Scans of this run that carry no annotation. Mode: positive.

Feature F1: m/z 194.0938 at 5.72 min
>50%:
194.0941
15-50%:
94.0454 / 103.0564 / 104.0558 / 108.9674 / 109.9595 / 119.0544 / 131.0482 / 133.0667 / 136.0716 / 138.0640 / 139.9885 / 144.0563 / 146.0388 / 147.0438 / 154.9891 / 155.0608 / 161.0516 / 162.0700 / 163.0357 / 163.0697 / 165.0958 / 169.9590 / 175.0704 / 179.0730 / 180.0731
4-15%:
118.0392

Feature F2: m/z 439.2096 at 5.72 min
>50%:
231.1001
15-50%:
97.0320 / 113.0954 / 139.0773 / 168.1370 / 177.1082 / 194.0938 / 195.0977 / 203.1147 / 203.1798 / 212.0914 / 215.1219 / 216.0765 / 226.0729 / 229.1201 / 232.1020 / 235.0684 / 245.1848 / 264.1861 / 275.1945 / 281.1096 / 321.3186 / 337.1093 / 339.1715 / 391.1491 / 397.1542 / 437.2191 / 437.2752

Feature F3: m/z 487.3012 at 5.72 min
>50%:
487.3015
15-50%:
89.0620 / 125.0016 / 213.0537 / 319.1144
4-15%:
86.0596 / 113.1342 / 135.1082 / 144.0850 / 166.0961 / 169.0281 / 169.1901 / 177.1135 / 187.1469 / 191.1481 / 215.1540 / 231.0853 / 251.1226 / 275.1550 / 279.1265 / 285.1304 / 299.1221 / 301.1128 / 342.0775 / 347.2632 / 385.2855 / 455.9283 / 485.2249

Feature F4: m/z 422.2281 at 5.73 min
>50%:
422.2293
15-50%:
95.0913 / 109.1023 / 111.1196 / 133.1034 / 161.1374 / 164.0272 / 165.1315 / 171.1403 / 175.1136 / 180.0891 / 193.1587 / 197.9795 / 198.1166 / 203.1912 / 239.0568 / 241.1609 / 269.1042 / 274.1698 / 295.1366 / 297.3025 / 308.1950 / 309.1205 / 325.2472 / 341.2646 / 369.2932 / 387.2602 / 420.1602

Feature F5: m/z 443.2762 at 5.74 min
>50%:
443.2753
15-50%:
125.0015 / 169.0276 / 216.0771 / 275.0896 / 441.1878
4-15%:
98.9885 / 102.0940 / 111.1184 / 119.0472 / 133.0875 / 174.1443 / 176.0489 / 177.1136 / 178.1124 / 182.0796 / 201.0512 / 209.1215 / 213.1234 / 217.0780 / 229.0732 / 230.0841 / 238.1068 / 257.0825 / 271.2415 / 399.7337 / 440.8162 / 441.1209

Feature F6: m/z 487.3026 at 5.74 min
>50%:
487.3015
15-50%:
125.0006
4-15%:
83.0851 / 89.0612 / 109.1003 / 117.0865 / 133.1002 / 155.1055 / 166.0858 / 169.0281 / 184.1376 / 223.1471 / 231.0592 / 233.2280 / 254.0984 / 258.2867 / 285.1425 / 287.0405 / 317.1379 / 319.1096 / 341.2361 / 342.1291 / 348.2123 / 432.3257 / 443.3032 / 465.1394 / 469.3147 / 477.8045

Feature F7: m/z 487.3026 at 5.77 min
>50%:
487.3035
4-15%:
125.0011 / 133.0845 / 163.0738 / 169.0268 / 187.0409 / 231.0637 / 257.0740 / 280.0640 / 301.1747 / 302.1763 / 319.1154 / 342.2063
<4%:
113.1363 / 173.1383 / 180.1906 / 214.2239 / 268.0975 / 271.1399 / 281.2063 / 306.2784 / 333.1355 / 385.2958 / 445.2685 / 467.3305 / 471.3600 / 485.2556 / 485.3200

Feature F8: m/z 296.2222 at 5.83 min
>50%:
239.2342 / 257.2486 / 277.2139 / 294.2152 / 296.2191
15-50%:
85.1014 / 107.0562 / 119.0838 / 131.0858 / 145.0555 / 167.0743 / 177.1585 / 187.1469 / 187.1660 / 189.1608 / 193.0841 / 193.1615 / 203.0410 / 215.0578 / 223.0580 / 224.1311 / 247.0406 / 249.1166 / 275.2539 / 276.1948 / 276.2542 / 279.2231 / 283.1399

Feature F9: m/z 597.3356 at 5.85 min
>50%:
597.3376
15-50%:
517.3712
4-15%:
331.1718 / 411.1351 / 455.3317 / 456.3328 / 499.3582 / 518.3705 / 579.3141
<4%:
131.0904 / 132.0618 / 193.0925 / 203.1090 / 225.1174 / 243.1378 / 250.1029 / 279.1731 / 287.1786 / 301.6927 / 323.0901 / 345.2138 / 367.1116 / 405.2257 / 411.3115 / 430.1417 / 461.7540 / 463.2889 / 531.7968

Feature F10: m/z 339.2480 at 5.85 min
>50%:
339.2523
15-50%:
82.0266 / 112.0815 / 145.0196 / 165.0575 / 180.0678 / 190.1012 / 197.0854 / 199.0860 / 209.1140 / 214.1550 / 260.2041 / 268.8402 / 281.2630 / 297.0661 / 298.7372 / 308.1985 / 337.2367 / 337.2777
4-15%:
85.0666 / 143.0036 / 147.1147 / 234.1914 / 246.0511 / 254.1118 / 265.1856 / 293.1012 / 298.9812

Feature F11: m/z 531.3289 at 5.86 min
>50%:
531.3275
15-50%:
125.0011
4-15%:
169.0258 / 363.1443 / 429.3168
<4%:
91.0789 / 93.0455 / 97.1045 / 99.1209 / 133.0873 / 187.0436 / 207.0921 / 213.0520 / 257.0899 / 275.1026 / 281.1563 / 281.2363 / 282.2808 / 283.1867 / 285.1405 / 345.1284 / 428.7491 / 430.3279 / 455.3087 / 488.2469 / 529.3609 / 529.4270 / 529.7174

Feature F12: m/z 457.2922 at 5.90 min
>50%:
457.2916
15-50%:
125.0012 / 169.0271 / 275.0899
4-15%:
85.1072 / 89.0609 / 98.9871 / 111.1154 / 133.0869 / 149.0598 / 177.1112 / 213.0533 / 249.1064 / 276.0920 / 293.1284 / 321.2294 / 351.1393 / 354.2892 / 355.2899 / 399.2766 / 420.3313 / 432.1519 / 434.1367 / 438.3256 / 455.2773
<4%:
164.1036 / 177.1664 / 199.1554

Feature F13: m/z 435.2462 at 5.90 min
>50%:
435.2476
15-50%:
355.2813
4-15%:
117.0735 / 194.0937 / 222.9762 / 225.1203 / 351.1221 / 355.0717 / 387.1420 / 399.1574 / 405.1581
<4%:
107.0891 / 177.1214 / 203.1033 / 224.9652 / 235.1446 / 309.1625 / 313.1497 / 319.2478 / 352.1390 / 357.2943 / 387.6534 / 388.1644 / 398.6658 / 420.2824 / 423.1715 / 428.1807 / 430.1849

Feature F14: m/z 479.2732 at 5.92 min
>50%:
479.2754
15-50%:
399.3070 / 400.3093
4-15%:
121.0650 / 171.1013 / 258.9948 / 337.2727 / 351.1225 / 352.1381 / 369.1377 / 409.1539 / 411.1696 / 423.1702 / 431.1679
<4%:
124.9989 / 147.1220 / 177.1109 / 233.2249 / 240.2602 / 280.0607 / 333.2734 / 405.1650 / 406.1627 / 410.1767 / 428.1768 / 430.1734 / 430.2077 / 434.1795

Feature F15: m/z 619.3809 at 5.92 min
>50%:
619.3791
4-15%:
84.0428 / 91.0789 / 99.1158 / 104.1086 / 125.0020 / 133.0849 / 169.0276 / 171.1039 / 177.1203 / 213.0477 / 225.9295 / 257.0815 / 290.8388 / 319.1220 / 319.1310 / 345.1326 / 363.1391 / 369.1244 / 444.7862 / 470.7818 / 566.5242 / 577.2402 / 599.4577 / 616.4613 / 617.4604
<4%:
271.1530 / 378.2083

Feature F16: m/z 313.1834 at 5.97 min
>50%:
313.1825
15-50%:
85.1032 / 91.0547 / 92.0586 / 103.0806 / 109.0982 / 113.1360 / 125.1011 / 137.1358 / 139.1125 / 141.0041 / 149.0574 / 171.0083 / 175.0768 / 195.0491 / 222.1562 / 253.2156 / 282.2741 / 295.1700
4-15%:
111.0421 / 172.0100 / 199.0443 / 212.2420 / 231.1165 / 248.8970 / 269.2510 / 293.2101 / 311.1948

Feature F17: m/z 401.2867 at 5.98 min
>50%:
296.2944 / 401.2860
15-50%:
297.2992
4-15%:
399.3593
<4%:
89.0620 / 107.0829 / 166.0909 / 173.1330 / 196.9347 / 204.1842 / 213.2220 / 223.0995 / 261.2665 / 283.2669 / 296.3503 / 296.7646 / 297.3367 / 298.3023 / 300.1751 / 312.3235 / 333.1898 / 351.1714 / 359.1479 / 366.7112 / 374.6880 / 381.3208 / 399.1693 / 399.3048

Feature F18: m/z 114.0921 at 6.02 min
>50%:
114.0923
4-15%:
113.0581 / 113.9637
<4%:
114.1272

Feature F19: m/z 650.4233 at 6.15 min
>50%:
633.3973
15-50%:
634.3986
4-15%:
124.9993 / 133.0844 / 169.0261 / 177.1130 / 231.0600 / 257.0801 / 338.2678 / 345.1300 / 451.1922 / 575.4157 / 635.4008 / 647.4343 / 648.4295
<4%:
113.1328 / 213.0523 / 275.0893 / 301.1020 / 319.1146 / 333.1519 / 363.1424 / 494.7788 / 631.3915 / 636.3859 / 636.4140 / 647.3765

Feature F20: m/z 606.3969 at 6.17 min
>50%:
589.3708
15-50%:
590.3738 / 603.4057
4-15%:
125.0002 / 133.0858 / 169.0268 / 257.0806 / 407.1655 / 531.3838 / 591.3751 / 604.4081
<4%:
89.0589 / 98.9873 / 113.1321 / 177.1146 / 213.0540 / 231.0663 / 275.0896 / 293.2095 / 301.1028 / 345.1285 / 363.1380 / 411.1421 / 487.3600 / 589.1998 / 603.8425

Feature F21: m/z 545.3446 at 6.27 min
>50%:
545.3438
15-50%:
125.0001 / 133.0855
4-15%:
85.0999 / 89.0610 / 134.0948 / 169.0279 / 177.1103 / 178.1151 / 213.0500 / 243.2321 / 257.0767 / 363.1404 / 525.3986 / 526.3953 / 542.4279 / 543.3404 / 543.4311
<4%:
116.0905 / 151.0544 / 239.2230 / 265.2343 / 277.0976 / 283.1331 / 301.1047 / 358.1850 / 371.2246 / 507.2969

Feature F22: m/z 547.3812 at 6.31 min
>50%:
547.3823
4-15%:
545.3441
<4%:
89.0601 / 97.1064 / 117.0975 / 125.0005 / 133.0855 / 169.0269 / 177.1087 / 283.1565 / 363.1436 / 376.2251 / 424.2246 / 443.3323 / 457.2238 / 498.9709 / 538.3589

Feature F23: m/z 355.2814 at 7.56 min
>50%:
355.2816
4-15%:
97.0985 / 111.1183 / 137.1346 / 247.2411 / 313.2903 / 319.2975 / 331.3012 / 339.2870 / 353.2696
<4%:
95.0854 / 98.0943 / 116.0735 / 117.0800 / 123.1268 / 131.0881 / 135.1155 / 136.1249 / 159.1198 / 191.1799 / 245.2221 / 255.2348 / 267.2387 / 309.3136 / 310.3181 / 311.3010 / 338.3350 / 353.3068

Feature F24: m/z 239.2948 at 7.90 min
>50%:
95.1093 / 109.1261 / 239.2944
15-50%:
81.0892 / 83.1058 / 97.1264 / 123.1467 / 137.1669 / 152.1924
4-15%:
85.0855 / 96.1115 / 98.1297 / 99.1061 / 111.1450 / 117.9898 / 124.1500 / 125.1623 / 127.1431 / 138.1730 / 142.1665 / 151.1862 / 165.2014 / 169.2048 / 172.1452 / 180.2231 / 182.1045 / 221.2823 / 223.2541

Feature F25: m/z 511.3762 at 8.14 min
>50%:
231.0627 / 399.2502
15-50%:
133.0854 / 169.0228 / 509.3773 / 511.3792
4-15%:
89.0612 / 117.0972 / 125.0003 / 125.1300 / 129.0432 / 131.0745 / 147.1196 / 188.1737 / 201.0544 / 213.2163 / 215.1774 / 269.1891 / 312.3026 / 358.6659 / 359.6870 / 400.2482 / 401.2511 / 416.7563 / 445.2594 / 445.7679 / 508.1209 / 509.3100

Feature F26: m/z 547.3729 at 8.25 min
>50%:
435.2478 / 547.3728
15-50%:
355.2833 / 436.2515
4-15%:
133.0872 / 353.2689 / 356.2837 / 437.2571 / 545.3444 / 545.3916
<4%:
97.1044 / 100.1109 / 179.1405 / 199.1195 / 236.0507 / 307.1033 / 337.2591 / 338.2712 / 346.2633 / 348.2082 / 433.2316 / 454.2950 / 480.8159 / 481.8016 / 489.2949 / 489.8048 / 493.7860 / 545.8369

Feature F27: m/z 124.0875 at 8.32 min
>50%:
124.0873
<4%:
83.9553 / 97.0789 / 109.0898

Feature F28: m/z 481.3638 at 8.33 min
>50%:
187.0369 / 369.2395
15-50%:
370.2417 / 481.3629
4-15%:
98.9838 / 99.1153 / 113.1354 / 187.0677 / 188.0405 / 299.1628 / 367.2151 / 423.2537 / 443.3530 / 461.3558 / 464.4002 / 465.3813 / 479.3441
<4%:
125.0010 / 135.1233 / 257.1883 / 371.2426 / 392.3701 / 399.3216 / 416.2492 / 423.7633 / 425.3324 / 437.3427 / 463.3965

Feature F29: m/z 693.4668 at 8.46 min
>50%:
693.4650
15-50%:
501.3754
4-15%:
124.0857 / 323.0854 / 367.1130 / 502.3809 / 581.3406 / 691.5062
<4%:
171.1362 / 212.1073 / 227.2004 / 287.1490 / 309.2833 / 368.1196 / 409.2583 / 439.3347 / 483.3662 / 499.3584 / 503.3792 / 505.3496 / 564.3356 / 582.3422 / 583.3008 / 635.4337 / 673.4990 / 690.4981 / 691.4435 / 691.9382

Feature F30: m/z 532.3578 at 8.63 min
>50%:
532.3583
15-50%:
529.8710
4-15%:
89.0594 / 97.1063 / 188.1025 / 232.1299 / 243.2025 / 254.0988 / 292.7402 / 335.3049 / 336.2593 / 341.2676 / 349.1770 / 379.2076 / 395.2227 / 402.3050 / 421.2329 / 477.3129 / 516.3181 / 521.3626 / 521.8703 / 522.3665 / 529.3708 / 530.3101 / 530.3370 / 530.3912 / 530.7009 / 530.8279

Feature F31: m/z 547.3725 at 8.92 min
>50%:
435.2493 / 547.3721
15-50%:
355.2805 / 436.2498 / 545.4101
4-15%:
125.1098 / 143.0082 / 171.1401 / 221.1585 / 268.1102 / 283.1462 / 325.2107 / 353.6978 / 356.2903 / 357.2867 / 435.3313 / 442.3111 / 454.3203 / 455.3591 / 461.2451 / 528.0068 / 536.9893 / 537.3579 / 537.5792 / 538.3492 / 539.3275 / 545.3632 / 545.8545

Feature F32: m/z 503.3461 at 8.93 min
>50%:
391.2224 / 503.3469
15-50%:
311.2568 / 501.3790
4-15%:
120.9664 / 191.1770 / 202.1183 / 268.1134 / 268.1623 / 269.1235 / 279.1793 / 280.8227 / 307.1485 / 312.2592 / 333.1967 / 344.2426 / 345.2983 / 347.1627 / 349.1993 / 359.1965 / 392.2224 / 395.7287 / 438.2522 / 461.3410 / 463.3525 / 489.4375 / 501.4302 / 501.8167

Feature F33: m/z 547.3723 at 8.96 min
>50%:
435.2482 / 547.3710
15-50%:
227.2020 / 355.2803 / 436.2485 / 545.4153
4-15%:
133.0872 / 134.0868 / 171.1391 / 253.0478 / 254.1052 / 264.2764 / 283.1497 / 300.9332 / 311.2527 / 318.1510 / 347.1851 / 356.2943 / 367.2213 / 375.2114 / 435.3103 / 437.2579 / 473.5158 / 492.7861 / 509.3670 / 527.4864 / 528.4045 / 535.9120

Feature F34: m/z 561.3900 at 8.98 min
>50%:
449.2637 / 561.3895
15-50%:
369.2984 / 450.2610
4-15%:
113.1384 / 147.1219 / 171.1403 / 185.1586 / 193.1476 / 196.0902 / 256.1630 / 275.1284 / 370.2997 / 373.1502 / 373.8341 / 389.3127 / 391.2282 / 396.3659 / 399.3042 / 421.3344 / 448.2643 / 503.3308 / 515.3702 / 558.2873 / 558.3975 / 558.4443 / 559.3870 / 559.4286

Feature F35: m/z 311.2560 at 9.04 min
>50%:
311.2563
15-50%:
113.1300 / 125.1389 / 128.1502 / 193.2002 / 252.1570 / 291.2390
4-15%:
107.0788 / 120.0870 / 127.1529 / 161.0954 / 210.0897 / 214.1317 / 217.1913 / 227.9540 / 253.2093 / 258.9420 / 282.1205 / 293.0535 / 293.1488 / 309.1695 / 309.2429
<4%:
211.1717

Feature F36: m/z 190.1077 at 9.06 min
>50%:
190.1055
15-50%:
87.0458 / 130.0854
4-15%:
105.0763 / 107.0891 / 121.9722 / 131.0926 / 148.0880 / 149.0768 / 155.0558 / 167.0916 / 173.0885
<4%:
167.9459 / 172.0830

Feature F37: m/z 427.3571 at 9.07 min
>50%:
173.0978 / 425.2917 / 427.3523
15-50%:
83.0851 / 105.0722 / 109.0993 / 135.1201 / 145.1033 / 150.1394 / 151.1579 / 163.1473 / 170.1533 / 175.1478 / 183.1165 / 205.1227 / 211.2410 / 223.1558 / 245.2312 / 246.2287 / 269.2074 / 270.2272 / 273.1995 / 275.1945 / 297.2442 / 391.0407 / 409.3454 / 425.3252 / 425.3629

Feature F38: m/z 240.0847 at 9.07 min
>50%:
172.0965 / 240.0867
15-50%:
81.0714 / 87.0416 / 90.9764 / 109.1085 / 158.0811 / 181.0722 / 186.2233
4-15%:
134.9723 / 158.1657 / 165.0855 / 173.1016 / 225.1203

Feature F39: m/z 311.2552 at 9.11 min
>50%:
311.2581
4-15%:
87.0454 / 95.0845 / 97.0947 / 111.1154 / 125.0989 / 143.0131 / 149.1289 / 150.1346 / 153.1876 / 157.1149 / 161.0966 / 162.1029 / 168.1031 / 189.1177 / 205.1313 / 212.0798 / 238.0251 / 248.2607 / 249.1260 / 253.1429 / 254.1001 / 255.1650 / 268.8043 / 269.1043 / 271.2250 / 293.2748 / 309.1651

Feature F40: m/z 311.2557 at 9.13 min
>50%:
311.2548
4-15%:
90.9784 / 93.0705 / 97.0692 / 99.0774 / 115.1115 / 135.1175 / 136.0972 / 153.1285 / 164.1138 / 181.1285 / 183.1192 / 195.1227 / 211.1024 / 212.1667 / 213.0915 / 226.9496 / 242.8712 / 247.2406 / 252.1507 / 254.1054 / 254.1815 / 265.2534 / 292.1524 / 294.1266 / 294.2903 / 309.1626 / 309.1870

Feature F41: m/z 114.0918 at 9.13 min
>50%:
114.0915
4-15%:
113.0708 / 113.1119 / 114.0687

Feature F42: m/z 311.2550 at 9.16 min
>50%:
311.2538
15-50%:
212.1956 / 226.9495 / 236.0936
4-15%:
106.9493 / 115.0730 / 121.0278 / 137.1055 / 158.9643 / 162.1003 / 165.0881 / 170.0963 / 172.1039 / 177.0500 / 198.1809 / 225.0726 / 245.1163 / 247.2531 / 249.1323 / 253.1492 / 254.0895 / 267.1380 / 267.1705 / 275.1385 / 275.2737 / 277.9420 / 292.1216 / 293.2101

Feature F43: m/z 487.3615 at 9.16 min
>50%:
487.3611
15-50%:
254.1004 / 485.3627
4-15%:
101.0681 / 162.9062 / 165.0012 / 172.0981 / 179.1725 / 190.9079 / 201.1249 / 204.1246 / 255.0570 / 256.2172 / 267.1640 / 297.2511 / 302.2937 / 364.1839 / 366.2621 / 377.2013 / 383.2799 / 402.3214 / 422.3636 / 445.3355 / 446.3471 / 449.3401 / 467.3801 / 484.3176 / 485.3168

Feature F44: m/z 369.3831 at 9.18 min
>50%:
324.3254 / 369.3827
15-50%:
325.3263
4-15%:
98.9824 / 170.9583 / 227.1204 / 249.2579 / 254.1005 / 262.0224 / 280.1006 / 280.2903 / 280.9830 / 282.0404 / 285.0701 / 285.1070 / 293.0536 / 294.3073 / 300.9576 / 301.1384 / 324.3728 / 326.3271 / 326.8301 / 333.3097 / 337.9352 / 350.3413 / 365.1521 / 366.3840 / 367.3472

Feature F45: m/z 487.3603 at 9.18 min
>50%:
487.3612
15-50%:
449.3363
4-15%:
152.0382 / 155.0807 / 172.1015 / 174.1364 / 184.8856 / 199.0215 / 218.0008 / 228.1942 / 254.0674 / 254.1038 / 269.1239 / 307.1837 / 364.1764 / 377.2053 / 395.2232 / 403.2032 / 439.2439 / 443.3367 / 446.2255 / 447.2845 / 467.3697 / 485.1068 / 485.2469 / 485.2776 / 485.3512 / 485.3922

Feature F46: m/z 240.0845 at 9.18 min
>50%:
172.0960 / 240.0869
15-50%:
87.0454 / 95.0874 / 120.0783 / 158.0826 / 169.9745 / 173.0834 / 173.1043 / 181.9938 / 195.1033 / 196.0792 / 198.1279 / 200.1028 / 214.1375
4-15%:
127.0499 / 144.1017 / 153.0720 / 180.1239 / 217.9597

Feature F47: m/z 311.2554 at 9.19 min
>50%:
311.2537
15-50%:
252.1034 / 276.1902 / 296.1862 / 309.1346
4-15%:
106.9473 / 122.0711 / 136.0833 / 165.1264 / 172.0987 / 174.9427 / 184.8910 / 212.1088 / 214.0997 / 226.2105 / 234.0393 / 237.1855 / 246.1228 / 254.1055 / 266.2550 / 269.1402 / 288.1902 / 295.2768 / 305.1105 / 309.1626

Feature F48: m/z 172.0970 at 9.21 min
>50%:
87.0446 / 172.0987
15-50%:
85.0794

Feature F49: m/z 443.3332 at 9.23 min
>50%:
443.3343
4-15%:
131.0949 / 135.1179 / 147.0207 / 156.9903 / 183.1246 / 189.1649 / 203.1090 / 254.1038 / 441.1192 / 441.3007
<4%:
87.0454 / 180.1212 / 205.1598 / 224.2062 / 226.9594 / 230.9564 / 273.1404 / 327.1751 / 359.2007 / 360.1810 / 383.3188 / 385.3416 / 397.3562 / 401.2946 / 440.3320 / 441.1500 / 441.3933

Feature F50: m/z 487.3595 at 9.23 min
>50%:
487.3613
15-50%:
254.1002 / 485.3485
4-15%:
82.9438 / 124.0383 / 133.0850 / 133.1057 / 151.1447 / 172.0983 / 173.1314 / 185.1452 / 194.1131 / 235.1995 / 241.1423 / 245.1257 / 254.1593 / 255.1046 / 268.1137 / 269.1238 / 375.2194 / 396.2276 / 421.3387 / 447.3180 / 449.3606 / 449.8781 / 453.2874 / 484.3965 / 485.2862

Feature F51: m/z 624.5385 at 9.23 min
>50%:
624.5372
15-50%:
103.0745 / 190.1044 / 621.5056 / 622.4755
4-15%:
121.0737 / 132.1007 / 190.1368 / 193.1228 / 199.1673 / 207.1093 / 262.1542 / 276.2145 / 296.2545 / 297.1905 / 388.3486 / 392.2132 / 477.3900 / 498.3051 / 519.7984 / 577.3786 / 606.5480 / 617.4091 / 620.8950 / 621.4003 / 621.4558 / 621.9025 / 622.4300

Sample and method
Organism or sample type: Homo sapiens
MS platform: maXis
Preparation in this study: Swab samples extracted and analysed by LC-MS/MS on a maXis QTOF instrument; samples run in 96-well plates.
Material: skin of right hand
Title: Amazon skin and environmental samples
Keywords: Amazon, skin, environment
